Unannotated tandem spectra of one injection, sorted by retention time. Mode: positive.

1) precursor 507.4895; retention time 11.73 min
117.159  2,
133.155  40,
177.203  31,
195.134  4,
221.207  8,
225.144  3,
239.174  4,
265.178  8,
269.272  6,
283.266  100,
313.335  51,
357.229  25,
358.385  4,
419.455  17,
463.443  9,
464.509  3

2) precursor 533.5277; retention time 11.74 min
177.185  28,
195.195  5,
221.192  8,
239.281  5,
265.229  8,
283.277  100,
284.313  12,
295.314  3,
339.365  32,
383.255  16,
384.367  3,
489.520  9

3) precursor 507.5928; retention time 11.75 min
133.170  40,
134.142  2,
161.183  2,
177.081  33,
221.218  11,
225.256  3,
239.168  3,
265.284  8,
269.194  5,
283.214  100,
284.355  10,
313.298  45,
357.306  28,
358.410  6,
419.422  15,
463.455  14,
464.535  4

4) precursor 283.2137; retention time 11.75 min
134.142  7,
177.213  100,
178.140  6,
221.206  18,
239.207  17,
265.248  12

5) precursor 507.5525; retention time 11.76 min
133.173  48,
134.155  2,
161.146  3,
177.135  37,
178.231  2,
195.177  3,
221.224  10,
225.060  3,
239.162  4,
265.202  10,
283.260  100,
284.234  13,
313.345  58,
357.292  30,
358.382  5,
419.482  18,
463.507  13,
464.508  3

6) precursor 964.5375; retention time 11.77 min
240.850  39,
259.158  11,
327.047  60,
345.175  33,
412.986  61,
431.137  42,
498.959  85,
500.046  12,
517.260  65,
518.354  15,
584.225  16,
584.988  86,
586.072  17,
603.294  59,
604.347  14,
670.912  100,
672.118  25,
689.268  30,
690.330  13,
756.960  61,
758.090  20,
775.219  22,
843.120  31,
861.215  29,
929.133  13,
929.974  12,
947.092  43,
948.222  13

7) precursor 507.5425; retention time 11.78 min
133.098  38,
155.141  2,
161.196  2,
177.132  34,
178.189  2,
195.150  3,
221.079  9,
225.198  3,
265.230  9,
283.267  100,
284.349  10,
313.306  50,
314.271  9,
357.250  27,
358.303  6,
419.459  15,
463.406  12,
464.450  3

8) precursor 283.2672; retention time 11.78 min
151.162  3,
177.145  100,
178.172  9,
195.168  23,
196.130  3,
239.249  13,
265.247  13

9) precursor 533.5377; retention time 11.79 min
125.159  2,
177.127  31,
178.123  4,
221.210  8,
265.230  7,
283.205  100,
284.203  12,
339.267  33,
340.383  6,
383.255  11,
445.423  11,
446.536  2,
489.461  8

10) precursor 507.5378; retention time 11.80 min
117.122  2,
133.133  40,
134.098  3,
177.228  37,
178.167  2,
195.208  4,
221.219  10,
239.286  3,
265.155  11,
283.278  100,
284.236  10,
313.292  57,
314.322  11,
357.199  29,
358.303  7,
419.458  15,
463.437  11,
464.519  3

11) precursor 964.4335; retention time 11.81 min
240.909  52,
326.962  77,
345.197  38,
412.243  15,
412.845  67,
431.182  54,
498.255  18,
498.976  100,
499.931  18,
517.174  66,
585.090  100,
586.072  22,
603.141  83,
604.196  18,
670.474  20,
671.142  95,
672.214  14,
689.202  41,
756.332  16,
757.032  70,
758.085  16,
775.199  25,
843.069  39,
844.090  18,
861.302  28,
928.972  25,
947.277  57,
948.239  15

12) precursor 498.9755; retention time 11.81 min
241.080  22,
326.893  100,
411.009  4,
413.013  27,
431.426  7

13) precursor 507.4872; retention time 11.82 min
133.158  40,
155.197  2,
161.092  2,
177.128  36,
195.165  5,
221.183  10,
225.170  3,
239.256  4,
265.273  10,
269.312  7,
283.230  100,
284.341  11,
313.319  51,
314.391  8,
357.294  28,
358.269  5,
419.513  16,
463.472  12,
464.506  4

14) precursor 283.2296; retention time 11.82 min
89.105  44,
133.088  73,
134.085  4,
177.155  100,
178.191  12,
195.135  14,
196.166  2,
221.282  5,
239.219  12,
265.298  14

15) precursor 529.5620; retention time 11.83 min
429.285  2,
443.499  3,
494.988  3,
509.505  7,
510.486  100,
511.421  19,
512.559  4,
513.436  5,
527.516  6

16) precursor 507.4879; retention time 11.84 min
133.151  36,
141.166  3,
177.126  34,
178.162  2,
195.234  3,
221.099  10,
225.210  2,
239.174  5,
265.119  9,
283.210  100,
284.241  10,
313.259  46,
314.330  12,
357.284  26,
358.403  5,
419.372  13,
420.375  4,
463.434  13,
464.446  4

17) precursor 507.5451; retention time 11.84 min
133.109  38,
134.162  3,
177.162  32,
195.219  4,
221.149  9,
225.284  2,
239.263  3,
265.254  9,
269.309  6,
283.225  100,
284.301  11,
313.267  48,
314.242  9,
357.276  26,
358.402  6,
419.426  12,
420.483  3,
463.399  12,
464.457  3

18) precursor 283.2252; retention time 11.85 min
89.063  53,
133.148  100,
134.080  3,
178.153  12,
195.158  16,
196.192  4,
221.095  6,
239.216  17,
265.246  14,
266.314  4

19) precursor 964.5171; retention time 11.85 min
241.000  46,
326.874  95,
345.182  35,
412.933  73,
431.166  52,
498.315  23,
499.000  96,
499.998  21,
517.163  69,
518.172  15,
584.389  12,
585.083  100,
586.149  16,
603.207  74,
604.203  15,
670.209  17,
671.026  95,
672.126  26,
689.217  39,
757.061  79,
758.043  20,
775.228  21,
842.443  16,
843.128  30,
861.233  28,
929.006  23,
947.254  50,
948.171  15

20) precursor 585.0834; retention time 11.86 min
241.137  11,
326.958  60,
412.455  69,
413.152  23,
497.685  12,
498.870  100

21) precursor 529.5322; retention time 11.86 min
429.510  1,
443.459  5,
444.418  1,
471.343  1,
495.440  2,
510.455  42,
511.520  7,
513.239  2,
527.538  3,
529.538  100

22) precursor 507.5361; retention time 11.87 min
111.151  2,
133.108  39,
195.199  3,
221.146  9,
239.146  3,
265.303  9,
269.260  4,
283.206  100,
284.241  9,
313.314  46,
314.391  9,
357.289  29,
358.334  7,
419.447  12,
463.496  11,
464.518  3

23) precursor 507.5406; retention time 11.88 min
111.126  2,
133.134  38,
134.110  2,
141.124  2,
177.141  37,
195.155  4,
221.258  10,
239.145  4,
265.303  10,
269.268  6,
283.156  100,
284.266  10,
313.280  55,
314.330  8,
357.313  29,
358.372  6,
419.498  19,
463.504  11,
464.431  3

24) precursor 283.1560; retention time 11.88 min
133.132  83,
177.176  100,
195.173  18,
221.150  9,
239.293  14,
240.279  2,
265.319  7

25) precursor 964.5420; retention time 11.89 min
240.925  36,
326.363  15,
326.980  73,
345.187  30,
412.934  69,
431.200  42,
498.110  18,
498.995  100,
500.039  15,
517.120  58,
518.183  13,
584.180  20,
585.013  97,
586.064  20,
603.179  59,
604.341  16,
670.194  15,
671.003  96,
671.940  26,
689.147  35,
757.073  62,
758.173  14,
775.251  23,
843.022  41,
861.232  25,
929.170  15,
947.192  55,
948.257  16

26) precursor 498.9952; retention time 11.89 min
241.013  14,
326.311  43,
327.127  100,
345.046  8,
412.354  32,
413.036  81,
431.265  15,
443.323  4

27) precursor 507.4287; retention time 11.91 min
133.152  40,
161.120  2,
177.181  38,
178.220  3,
195.225  4,
221.167  10,
225.195  3,
239.198  4,
265.216  8,
269.229  5,
283.205  100,
284.236  13,
313.327  56,
314.338  8,
357.324  31,
358.395  6,
419.348  16,
463.479  13

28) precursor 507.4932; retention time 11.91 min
134.143  2,
141.166  2,
161.200  2,
177.205  34,
195.208  5,
221.241  8,
225.236  3,
239.185  3,
265.143  10,
269.296  7,
283.264  100,
284.310  11,
313.258  53,
314.295  9,
357.254  29,
358.404  5,
419.434  15,
420.488  3,
463.433  14,
464.494  3

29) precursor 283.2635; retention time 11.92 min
133.077  100,
177.151  96,
195.195  14,
196.246  2,
221.153  7,
239.266  10,
240.263  2,
265.185  18

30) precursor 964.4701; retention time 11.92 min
241.021  34,
259.111  10,
326.949  79,
345.105  32,
412.849  63,
431.204  45,
498.028  12,
498.942  100,
500.011  16,
517.230  56,
518.251  9,
584.279  24,
585.057  77,
586.032  17,
603.229  62,
604.352  11,
670.293  13,
670.992  76,
672.175  22,
689.193  31,
757.084  66,
758.035  16,
775.162  22,
843.115  35,
861.273  19,
929.177  12,
947.240  49,
948.250  11

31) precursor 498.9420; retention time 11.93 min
156.198  9,
240.949  73,
327.017  100,
410.406  7,
413.285  5,
489.984  18

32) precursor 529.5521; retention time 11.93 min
429.324  3,
443.416  3,
509.402  8,
510.488  100,
511.506  19,
512.600  5,
513.436  4,
527.539  12

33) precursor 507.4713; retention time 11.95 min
133.165  40,
161.092  3,
177.125  39,
195.116  4,
221.255  9,
225.202  2,
239.176  3,
265.230  8,
269.279  7,
283.224  100,
284.307  12,
313.298  50,
357.218  25,
358.280  8,
419.513  15,
463.562  12,
464.552  5

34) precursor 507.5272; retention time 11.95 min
133.157  38,
141.132  2,
177.135  36,
178.193  2,
195.213  4,
221.262  8,
225.232  3,
239.294  3,
265.325  11,
269.262  6,
283.198  100,
284.284  12,
313.283  53,
314.379  10,
357.263  30,
358.407  6,
419.397  14,
420.506  4,
463.541  12,
464.522  4

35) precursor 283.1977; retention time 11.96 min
133.158  100,
134.127  7,
177.171  93,
178.217  7,
221.172  11,
239.281  16,
265.235  19

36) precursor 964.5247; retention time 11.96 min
240.984  39,
326.857  83,
345.186  29,
412.334  12,
412.936  64,
413.995  15,
431.148  45,
498.929  100,
500.071  12,
517.133  70,
584.178  18,
585.005  85,
586.017  16,
603.201  56,
604.361  17,
670.312  19,
671.037  78,
672.079  21,
689.228  42,
756.360  16,
757.000  67,
758.035  24,
775.297  23,
843.081  32,
861.262  22,
929.038  23,
947.148  50,
948.163  14

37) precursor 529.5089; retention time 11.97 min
191.059  2,
443.335  8,
470.414  2,
493.264  4,
495.463  4,
509.374  11,
510.421  100,
511.486  20,
512.569  4,
513.441  11,
527.538  14

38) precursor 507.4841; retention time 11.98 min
133.159  39,
177.124  33,
195.207  4,
221.199  9,
225.270  2,
239.268  3,
265.265  9,
269.260  7,
283.221  100,
284.266  13,
313.269  58,
314.358  10,
357.289  29,
419.463  16,
420.438  3,
463.524  13

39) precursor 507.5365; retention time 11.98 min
117.112  2,
133.089  38,
161.198  2,
177.083  37,
178.192  3,
195.233  3,
221.112  8,
225.231  3,
239.238  4,
265.252  9,
283.214  100,
284.267  13,
313.307  53,
314.380  9,
357.273  28,
358.328  6,
401.119  2,
419.376  15,
420.484  4,
463.539  12,
464.519  3

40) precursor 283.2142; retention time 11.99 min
133.166  97,
177.096  100,
178.139  7,
195.197  19,
221.234  4,
239.273  15,
240.253  3,
265.276  5

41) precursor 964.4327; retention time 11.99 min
240.885  36,
259.221  9,
326.952  74,
345.227  30,
412.901  64,
431.209  38,
498.902  100,
500.023  19,
517.196  50,
518.273  12,
584.992  93,
586.091  16,
603.167  55,
604.310  12,
670.211  15,
671.016  85,
671.963  25,
689.235  34,
690.340  9,
756.400  16,
757.092  56,
758.054  15,
775.284  19,
843.035  27,
844.053  9,
861.205  25,
929.328  13,
947.205  53

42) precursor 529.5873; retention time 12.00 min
191.175  3,
443.283  9,
444.436  3,
492.369  3,
495.491  5,
510.518  100,
511.489  23,
512.502  4,
513.489  8,
527.531  16

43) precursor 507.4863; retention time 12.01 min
177.101  35,
178.125  3,
221.204  8,
225.213  2,
239.252  4,
265.291  8,
269.316  6,
283.215  100,
284.181  12,
313.262  53,
357.362  29,
358.430  4,
419.396  15,
420.503  4,
463.499  14,
464.561  3

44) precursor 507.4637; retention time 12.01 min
133.114  38,
141.151  2,
177.106  35,
195.234  4,
221.169  8,
225.164  3,
239.255  3,
265.314  9,
269.247  7,
283.233  100,
284.207  11,
313.311  55,
357.308  28,
358.400  6,
419.421  16,
420.496  4,
463.435  15,
464.554  3

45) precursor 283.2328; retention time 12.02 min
89.085  58,
177.207  100,
195.192  15,
221.176  12,
222.229  3,
239.291  6,
265.260  14

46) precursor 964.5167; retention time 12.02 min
240.899  40,
326.902  69,
345.128  37,
412.914  62,
431.223  42,
498.809  100,
500.081  14,
517.218  62,
518.258  15,
584.105  12,
584.978  93,
586.103  19,
603.209  43,
604.285  15,
671.055  87,
672.048  22,
689.082  42,
757.121  51,
758.075  17,
775.186  18,
776.215  11,
842.431  14,
843.117  25,
843.977  12,
861.206  25,
929.032  21,
947.158  54,
948.204  11

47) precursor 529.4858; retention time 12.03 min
429.257  2,
443.393  8,
444.298  2,
453.335  3,
493.597  4,
495.268  3,
509.469  11,
510.463  100,
511.412  24,
512.553  7,
513.561  6,
527.563  15

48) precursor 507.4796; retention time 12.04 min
111.111  3,
133.088  40,
177.230  36,
195.130  4,
221.270  11,
225.229  3,
239.161  4,
265.197  11,
283.309  100,
284.273  12,
313.360  52,
314.348  9,
357.222  27,
358.322  4,
419.430  16,
463.475  14,
464.482  5

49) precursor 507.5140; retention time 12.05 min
133.138  40,
134.158  2,
155.111  3,
177.164  34,
178.165  2,
221.211  11,
239.241  4,
265.285  9,
269.293  6,
283.241  100,
284.302  9,
313.296  54,
314.332  10,
357.312  29,
358.417  5,
419.398  16,
420.481  4,
463.484  12,
464.534  3

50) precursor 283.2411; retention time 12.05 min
89.087  52,
90.089  2,
133.138  70,
177.200  100,
178.207  8,
221.254  12,
239.190  11,
265.211  13

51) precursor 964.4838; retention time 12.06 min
240.959  56,
327.031  88,
345.080  31,
411.831  13,
412.881  73,
431.187  55,
498.270  21,
498.901  87,
499.877  18,
517.211  86,
584.365  20,
585.000  100,
586.107  25,
603.273  69,
604.224  20,
670.463  26,
671.121  90,
672.154  33,
689.145  41,
757.113  74,
758.201  20,
775.225  27,
842.992  35,
861.279  35,
928.903  27,
929.862  16,
947.271  58,
948.383  22

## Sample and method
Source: Natrarchaeobius haloalkaliphilus
Acquired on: LTQ XL
Preparation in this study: Freeze-dried biomass extracted by modified Bligh-Dyer, redissolved in hexane:isopropanol:water, analysed by normal-phase HPLC-ion trap MS (LTQ XL).
Setting: hypersaline lake isolate
Material: archaeal biomass lipid extract
Dataset: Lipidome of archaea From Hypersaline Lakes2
